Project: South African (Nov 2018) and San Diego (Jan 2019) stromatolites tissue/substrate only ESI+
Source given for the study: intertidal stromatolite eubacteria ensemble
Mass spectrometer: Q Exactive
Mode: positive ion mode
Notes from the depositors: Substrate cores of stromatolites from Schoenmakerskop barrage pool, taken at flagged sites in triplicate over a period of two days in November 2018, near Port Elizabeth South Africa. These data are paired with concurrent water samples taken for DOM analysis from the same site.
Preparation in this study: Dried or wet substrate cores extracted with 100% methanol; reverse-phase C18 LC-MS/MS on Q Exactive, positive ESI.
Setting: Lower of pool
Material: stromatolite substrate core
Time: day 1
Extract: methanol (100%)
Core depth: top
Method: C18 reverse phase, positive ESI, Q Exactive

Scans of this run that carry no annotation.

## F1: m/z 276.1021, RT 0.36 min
125.0164|3, 126.0552|2, 138.0549|9, 141.0116|18, 144.0657|2, 166.9908|2, 173.0200|3, 185.0015|2, 185.0609|4, 186.0768|2
200.0850|100, 201.0923|2, 202.1007|3, 232.0943|2, 232.1138|2, 244.0514|2, 244.0749|22, 276.1015|22

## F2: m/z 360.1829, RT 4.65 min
103.9379|5, 105.0336|20, 106.0366|6, 149.0597|100, 150.0629|77, 155.0837|6, 262.0578|6, 332.3580|6

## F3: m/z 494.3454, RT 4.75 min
193.7823|1, 366.9268|1, 391.2819|20, 407.2764|100, 494.3446|41

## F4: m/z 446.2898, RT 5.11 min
133.0648|3, 172.1428|2, 174.0384|15, 186.0381|3, 195.9709|2, 341.9640|1, 446.2883|100

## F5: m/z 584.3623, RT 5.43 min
78.9338|1, 97.0282|1, 149.1330|1, 150.0773|96, 163.0427|1, 192.0884|2, 220.1367|1, 222.0988|4, 252.0872|1, 312.1122|100
551.2916|1, 584.3610|18

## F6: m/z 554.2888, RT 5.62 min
170.1521|2, 350.9061|2, 437.2335|7, 458.0760|3, 481.2619|27, 525.2504|19, 539.2610|4, 554.2883|100

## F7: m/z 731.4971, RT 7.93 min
75.0442|10, 95.0852|4, 105.0702|5, 107.0849|7, 119.0855|10, 120.0886|5, 145.1013|7, 174.2126|4, 218.0552|4, 264.0164|4
580.2443|5, 731.5057|100

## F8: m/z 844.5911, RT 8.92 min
140.0683|4, 182.9596|3, 228.1044|3, 319.2253|4, 324.3638|3, 347.2193|70, 380.0060|3, 387.2504|5, 417.2958|3, 441.2604|7
457.3086|3, 459.2708|11, 466.7571|3, 699.5180|13, 723.5173|100, 727.5081|21, 757.5208|23, 844.5846|8

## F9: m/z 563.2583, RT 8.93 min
97.0286|2, 111.0441|67, 136.9396|4, 197.0808|5, 267.0038|7, 285.0133|9, 285.2447|3, 406.2176|3, 420.2316|4, 421.2375|13
449.2750|3, 461.1967|3, 476.2166|11, 477.2671|3, 488.2200|5, 503.2437|70, 535.2700|100, 563.2661|66

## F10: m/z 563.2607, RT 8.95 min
83.0493|2, 111.0441|33, 136.9400|3, 267.0027|3, 285.0143|4, 406.2145|2, 420.2295|4, 421.2388|12, 433.2415|2, 447.1788|2
461.1963|3, 475.2502|1, 476.2188|9, 477.2648|3, 488.2209|5, 503.2439|61, 535.2700|100, 563.2652|58

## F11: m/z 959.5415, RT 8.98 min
444.2118|25, 507.2249|7, 535.2158|6, 561.2039|5, 563.2137|14, 565.1927|4, 575.2086|4, 576.2051|13, 579.2092|12, 589.1929|41
607.2029|76, 621.2186|24, 625.2069|4, 639.2296|100, 648.2372|4, 649.2288|12, 681.2406|29, 738.2051|4

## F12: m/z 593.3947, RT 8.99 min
104.9923|3, 124.0063|5, 334.2419|9, 335.2435|12, 352.2516|6, 353.2559|7, 415.3497|2, 525.4119|100, 529.3860|3, 547.3953|20
557.4346|2, 575.4554|2

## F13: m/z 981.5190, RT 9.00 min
295.1309|4, 444.4325|4, 545.2025|7, 567.1846|100, 585.1926|10, 589.1931|23, 621.2192|15, 629.1859|8, 643.2078|6, 671.1956|65
703.2242|23

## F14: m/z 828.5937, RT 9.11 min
97.0359|2, 100.0712|2, 113.0597|4, 184.0737|4, 201.0505|2, 347.2202|35, 459.2744|4, 502.0781|3, 587.4306|5, 685.4975|3
741.5272|100, 769.5354|4, 828.5993|13

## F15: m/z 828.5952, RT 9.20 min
113.0599|3, 180.1538|2, 184.0729|2, 232.8677|2, 302.1925|2, 347.2190|30, 447.3725|2, 459.2696|5, 587.4290|8, 685.5073|3
690.8347|2, 741.5266|100, 769.5186|3, 828.5961|17

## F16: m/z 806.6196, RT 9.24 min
81.0703|3, 93.0702|4, 95.0857|4, 144.1017|12, 191.1438|3, 195.1433|4, 236.1493|76, 261.2210|4, 285.2427|10, 289.2159|5
418.5037|4, 482.3832|11, 500.3952|28, 506.3446|5, 524.3600|24, 578.1540|4, 578.8099|4, 788.6028|100

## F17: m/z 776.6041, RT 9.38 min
99.0827|5, 113.8900|5, 114.1231|6, 144.1022|8, 184.0734|7, 218.0169|6, 236.1494|58, 331.2629|7, 428.3358|12, 446.3466|28
481.4139|6, 566.4026|9, 776.6022|100

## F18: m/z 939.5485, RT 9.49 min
95.1298|4, 111.0397|4, 232.0214|5, 497.1799|15, 556.1952|100, 569.2039|11, 629.2275|73

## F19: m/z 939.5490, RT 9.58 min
222.1313|1, 283.8970|1, 338.9679|1, 401.7296|1, 497.1808|17, 524.1680|3, 556.1949|100, 569.2039|9, 585.2489|2, 587.2137|3
629.2241|71, 690.2330|2

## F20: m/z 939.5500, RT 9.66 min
375.6797|3, 496.1736|3, 497.1829|21, 524.1689|3, 556.1950|100, 556.2818|5, 569.2020|7, 629.2253|83, 661.2526|9, 706.5314|3
927.3820|3

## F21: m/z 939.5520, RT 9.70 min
277.0683|4, 497.1851|17, 553.2177|6, 556.1951|100, 569.2038|7, 615.4224|5, 629.2246|81, 633.5858|5, 661.2553|6

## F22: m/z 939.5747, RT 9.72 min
107.1149|4, 175.0887|4, 219.1742|24, 244.9535|4, 433.3774|4, 488.8837|5, 497.1798|15, 556.1952|100, 629.2258|69, 631.3990|5
661.2489|7, 907.5272|5

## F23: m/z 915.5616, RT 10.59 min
166.0857|5, 265.7379|5, 409.0599|5, 521.2188|21, 579.2601|100, 581.2393|12, 607.2568|12, 623.2450|7, 638.2704|27, 639.2813|97
915.5619|46

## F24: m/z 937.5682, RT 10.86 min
91.8644|2, 282.1364|3, 297.1591|6, 298.1671|5, 455.2058|2, 485.2530|3, 529.2448|20, 544.2283|6, 557.2398|15, 585.2350|13
589.2648|8, 601.2285|4, 602.2378|4, 616.2504|1, 617.2604|100, 659.2751|1, 895.5585|12, 937.5726|2

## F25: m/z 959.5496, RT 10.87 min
501.2319|4, 502.2012|9, 523.2335|11, 527.2042|5, 528.1866|4, 530.1919|6, 545.2159|100, 563.2255|12, 567.2222|9, 577.2426|4
587.2233|4, 589.2095|4, 599.2500|18, 605.2365|16, 631.2176|4, 649.2273|73, 681.2509|30, 959.5471|40

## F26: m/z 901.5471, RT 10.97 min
81.0700|4, 83.0856|4, 184.0583|3, 211.1586|3, 267.2575|4, 310.3334|4, 491.2094|6, 492.2182|4, 521.2143|18, 539.2343|4
565.2443|100, 581.2374|14, 599.8159|4, 615.0044|4, 624.2586|22, 625.2654|81, 857.5169|4, 901.5491|29

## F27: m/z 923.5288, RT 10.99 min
98.9772|3, 193.0963|3, 510.5424|3, 526.1945|5, 527.2036|16, 571.2314|100, 621.6709|3, 647.2426|10, 923.5273|8

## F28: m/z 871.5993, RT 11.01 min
93.9176|2, 100.0379|2, 131.9912|2, 173.9262|2, 459.2181|3, 533.2546|38, 536.2252|2, 592.2673|14, 593.2753|50, 593.3697|3
629.3864|5, 709.5625|3, 871.6091|100

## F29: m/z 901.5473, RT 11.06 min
81.0700|4, 83.0856|3, 211.0112|2, 479.2077|4, 491.2063|6, 492.2160|5, 521.2177|16, 523.2313|3, 539.2299|3, 549.2122|3
565.2441|100, 581.2403|17, 583.2537|4, 607.2494|3, 624.2592|26, 625.2654|83, 857.5208|4, 901.5461|31

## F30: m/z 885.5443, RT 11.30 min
75.9965|3, 102.1316|3, 315.0221|3, 447.2214|5, 473.1994|5, 474.2072|4, 547.2336|100, 579.2655|4, 606.2489|17, 607.2538|86
811.3817|4

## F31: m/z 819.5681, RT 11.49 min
98.0126|4, 162.9024|4, 229.1446|4, 376.2102|5, 405.4588|4, 537.3024|14, 626.2991|5, 669.7509|5, 775.5536|7, 789.8974|5
801.5699|11, 819.5704|100

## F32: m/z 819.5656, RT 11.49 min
95.1076|3, 111.0053|4, 294.7525|4, 303.0030|5, 537.3049|18, 775.5493|7, 801.5610|12, 819.5670|100

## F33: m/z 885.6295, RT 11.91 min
444.6685|3, 457.1874|3, 498.1559|3, 547.2346|11, 551.2630|3, 607.2544|14, 681.2556|3, 753.5511|4, 885.6256|100

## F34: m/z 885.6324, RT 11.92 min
126.8693|3, 349.8899|4, 547.2302|10, 551.2626|9, 607.2538|16, 610.2761|7, 885.6250|100

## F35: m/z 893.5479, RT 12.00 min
481.1869|6, 482.1890|10, 510.2009|4, 524.2160|1, 538.2332|2, 539.2410|100, 555.2218|4, 583.2180|2, 614.2371|11, 615.2416|21
893.5486|5

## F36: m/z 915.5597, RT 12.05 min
326.0417|7, 488.8112|6, 521.2186|23, 531.2352|13, 537.2511|7, 559.2314|7, 560.2004|11, 561.2150|12, 579.2607|100, 581.2385|9
591.2605|13, 623.2441|8, 637.2634|9, 638.2749|22, 639.2817|82, 915.5635|40

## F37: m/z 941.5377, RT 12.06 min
89.9287|2, 224.8436|2, 251.8906|2, 273.2531|3, 527.2046|100, 549.2103|3, 553.2488|3, 559.2335|19, 581.2394|31, 603.2166|4
631.2162|10, 859.5271|5, 881.5157|11, 941.5346|6

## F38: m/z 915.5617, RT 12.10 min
81.0694|3, 83.0850|2, 97.1007|2, 505.2213|6, 506.2317|4, 507.2355|3, 521.2173|24, 537.2501|3, 539.2289|3, 579.2595|100
581.2395|11, 597.2693|2, 607.2538|9, 623.2497|5, 638.2735|25, 639.2805|88, 857.5219|3, 915.5614|36

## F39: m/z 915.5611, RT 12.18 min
80.0300|2, 81.0698|3, 97.1011|3, 451.5406|2, 479.2058|4, 505.2208|4, 506.2259|4, 521.2180|23, 565.2407|2, 579.2595|100
581.2369|8, 589.6693|2, 607.2537|8, 623.2482|5, 638.2726|18, 639.2799|83, 797.4916|2, 915.5620|36

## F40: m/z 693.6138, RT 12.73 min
116.0706|21, 123.0657|4, 350.2707|6, 352.2840|48, 693.6133|100

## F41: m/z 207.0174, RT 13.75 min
102.9562|1, 115.9640|100, 116.9717|6, 124.0870|1, 133.9745|22, 138.9802|2, 142.9752|2, 148.0864|4, 149.0706|2, 156.9904|5
165.1133|4, 165.9908|9, 166.0968|2, 184.0014|12, 189.1133|1, 190.0972|3, 207.0175|1
